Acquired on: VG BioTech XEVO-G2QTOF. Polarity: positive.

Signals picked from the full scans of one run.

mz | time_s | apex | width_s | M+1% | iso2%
90.507 | 417 | 1.3e2 | 6 | - | -
183.139 | 418 | 1.4e2 | 7 | - | -
447.211 | 418 | 1.2e2 | 6 | - | -
518.321 | 418 | 1.2e2 | 5 | - | -
163.036 | 419 | 1.3e2 | 6 | - | -
158.153 | 419 | 3.6e2 | 4 | - | -
139.985 | 419 | 1.2e2 | 5 | - | -
130.052 | 419 | 1.6e2 | 5 | - | -
123.082 | 419 | 1.4e2 | 3 | - | -
90.504 | 419 | 1.4e2 | 4 | - | -
126.971 | 419 | 1.4e2 | 1 | - | -
167.143 | 420 | 1.6e2 | 4 | - | -
290.266 | 420 | 1.5e2 | 2 | - | -
186.956 | 420 | 1.3e2 | 2 | - | -
223.063 | 420 | 2.5e2 | 4 | - | -
139.990 | 420 | 1.8e2 | 11 | - | -
283.604 | 420 | 1.8e2 | 3 | - | -
505.290 | 420 | 1.6e2 | 3 | - | -
415.221 | 420 | 1.4e2 | 3 | - | -
471.272 | 422 | 2.3e2 | 5 | 38 | -
453.276 | 422 | 1.8e2 | 4 | - | -
517.342 | 422 | 1.4e2 | 5 | - | -
593.363 | 422 | 1.3e2 | 4 | - | -
453.263 | 422 | 3.2e2 | 4 | - | -
417.243 | 422 | 3.2e2 | 3 | 30 | -
186.983 | 422 | 2.1e2 | 2 | - | -
431.306 | 422 | 1.9e2 | 3 | - | -
509.221 | 422 | 1.8e2 | 3 | - | -
510.232 | 422 | 1.5e2 | 4 | - | -
267.173 | 422 | 3.5e2 | 5 | - | -
533.217 | 422 | 2.1e2 | 3 | - | -
365.141 | 422 | 1.9e2 | 3 | - | -
199.168 | 422 | 1.3e2 | 5 | - | -
153.125 | 423 | 2.0e2 | 4 | - | -
165.128 | 423 | 1.5e2 | 2 | - | -
539.262 | 423 | 1.2e2 | 2 | - | -
156.990 | 423 | 1.2e2 | 8 | - | -
516.325 | 423 | 3.4e2 | 4 | 32 | -
469.253 | 423 | 3.3e2 | 1 | - | -
111.521 | 423 | 2.6e2 | 3 | - | -
186.953 | 423 | 1.9e2 | 3 | - | -
158.002 | 423 | 1.2e2 | 2 | - | -
504.295 | 423 | 2.3e2 | 2 | - | -
223.988 | 423 | 1.6e2 | 4 | - | -
112.521 | 423 | 1.3e2 | 3 | - | -
214.087 | 424 | 2.0e2 | 2 | - | -
504.302 | 424 | 1.6e2 | 1 | - | -
185.152 | 424 | 1.4e2 | 7 | - | -
113.017 | 424 | 1.3e2 | 3 | - | -
112.517 | 424 | 1.6e2 | 4 | - | -
102.033 | 424 | 1.3e2 | 3 | - | -
214.092 | 424 | 3.2e2 | 2 | - | -
90.506 | 424 | 2.6e2 | 6 | - | -
149.927 | 424 | 1.4e2 | 2 | - | -
148.060 | 424 | 1.2e2 | 3 | - | -
184.984 | 425 | 2.7e2 | 2 | - | -
130.966 | 425 | 2.3e2 | 2 | - | -
365.133 | 425 | 1.5e2 | 4 | - | -
190.957 | 425 | 1.5e2 | 17 | - | -
469.252 | 425 | 1.4e2 | 2 | - | -
223.171 | 425 | 1.2e2 | 2 | - | -
148.058 | 425 | 1.2e2 | 2 | - | -
91.501 | 426 | 1.3e2 | 2 | - | -
487.266 | 426 | 1.2e2 | 2 | - | -
487.279 | 426 | 1.7e2 | 1 | - | -
163.035 | 426 | 1.4e2 | 3 | - | -
469.259 | 426 | 3.3e2 | 3 | - | -
90.509 | 426 | 1.8e2 | 1 | - | -
267.173 | 426 | 1.8e2 | 5 | - | -
186.956 | 426 | 1.7e2 | 1 | - | -
140.994 | 426 | 1.6e2 | 2 | - | -
184.986 | 427 | 3.7e2 | 4 | - | -
453.257 | 427 | 2.0e2 | 1 | - | -
188.959 | 427 | 2.0e2 | 1 | - | -
514.328 | 427 | 1.6e2 | 2 | - | -
141.981 | 427 | 1.2e2 | 3 | - | -
255.159 | 428 | 2.3e2 | 4 | - | -
184.991 | 428 | 2.1e2 | 2 | - | -
163.039 | 428 | 1.9e2 | 6 | - | -
186.954 | 428 | 1.4e2 | 3 | - | -
227.167 | 428 | 1.3e2 | 3 | - | -
113.016 | 428 | 1.9e2 | 2 | - | -
154.990 | 428 | 1.2e2 | 4 | - | -
113.059 | 428 | 1.4e2 | 1 | - | -
148.058 | 429 | 2.1e2 | 2 | - | -
453.258 | 429 | 3.6e2 | 2 | - | -
485.255 | 429 | 2.9e2 | 1 | - | -
227.163 | 429 | 1.4e2 | 2 | - | -
128.953 | 429 | 2.2e2 | 1 | - | -
169.976 | 429 | 1.8e2 | 7 | - | -
223.984 | 429 | 1.7e2 | 1 | - | -
488.308 | 429 | 1.7e2 | 5 | - | -
509.237 | 429 | 1.4e2 | 5 | - | -
435.246 | 429 | 3.1e2 | 2 | - | -
111.523 | 430 | 2.2e2 | 6 | - | -
128.949 | 430 | 1.3e2 | 7 | - | -
185.153 | 430 | 1.2e2 | 2 | - | -
184.984 | 430 | 3.5e2 | 8 | - | -
283.168 | 430 | 3.4e2 | 5 | - | -
284.177 | 430 | 1.2e2 | 1 | - | -
